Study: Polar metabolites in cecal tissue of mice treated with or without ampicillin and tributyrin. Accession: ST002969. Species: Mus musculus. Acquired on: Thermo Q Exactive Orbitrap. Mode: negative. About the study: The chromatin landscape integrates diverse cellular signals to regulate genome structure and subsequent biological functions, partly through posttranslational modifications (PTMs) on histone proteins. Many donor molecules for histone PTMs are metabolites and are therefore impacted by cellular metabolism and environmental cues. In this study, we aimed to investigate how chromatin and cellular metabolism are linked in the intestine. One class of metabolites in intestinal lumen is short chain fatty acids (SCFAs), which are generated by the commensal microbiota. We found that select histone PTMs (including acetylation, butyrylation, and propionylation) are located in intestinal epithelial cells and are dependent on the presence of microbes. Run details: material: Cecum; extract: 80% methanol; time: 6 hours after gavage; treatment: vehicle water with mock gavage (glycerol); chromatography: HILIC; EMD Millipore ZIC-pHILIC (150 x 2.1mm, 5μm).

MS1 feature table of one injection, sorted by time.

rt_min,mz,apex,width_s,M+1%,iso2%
3.77,144.057,1.4e5,18,-,-
3.77,93.009,1.3e5,13,-,-
3.77,161.083,1.3e5,13,-,-
3.77,175.062,1.3e5,18,-,-
3.77,162.067,1.1e5,13,-,-
3.77,135.031,9.3e4,15,-,-
3.77,174.078,9.0e4,13,-,-
3.77,200.094,8.7e4,13,-,-
3.77,160.063,8.4e4,13,-,-
3.77,119.061,8.3e4,15,-,-
3.77,190.073,7.7e4,13,-,-
3.77,168.067,7.1e4,171,-,-
3.77,202.073,6.7e4,13,-,-
3.77,160.052,6.5e4,13,-,-
3.77,158.072,6.4e4,7,-,-
3.77,135.056,6.2e4,13,-,-
3.77,212.094,6.2e4,13,-,-
3.77,133.041,6.1e4,36,-,-
3.77,119.025,6.0e4,24,-,-
3.77,188.058,5.5e4,11,-,-
3.77,191.094,5.2e4,5,-,-
3.77,199.074,4.8e4,5,-,-
3.77,201.078,4.8e4,13,-,-
3.80,109.029,8.5e4,24,-,-
3.81,501.305,9.3e4,36,-,-
3.83,73.011,1.9e5,33,-,-
3.84,569.316,7.9e4,44,-,-
3.86,133.052,5.5e5,13,-,-
3.86,120.057,4.8e5,13,-,-
3.86,131.036,3.8e5,13,-,-
3.86,157.052,3.4e5,13,-,-
3.86,136.052,3.2e5,5,-,-
3.86,159.067,3.2e5,13,-,-
3.86,100.946,2.8e5,11,-,-
3.86,171.068,2.8e5,13,-,-
3.86,150.067,2.1e5,7,-,-
3.86,172.063,1.8e5,13,-,-
3.86,173.083,1.7e5,18,-,-
3.86,177.078,1.5e5,13,-,-
3.86,143.071,1.4e5,13,-,-
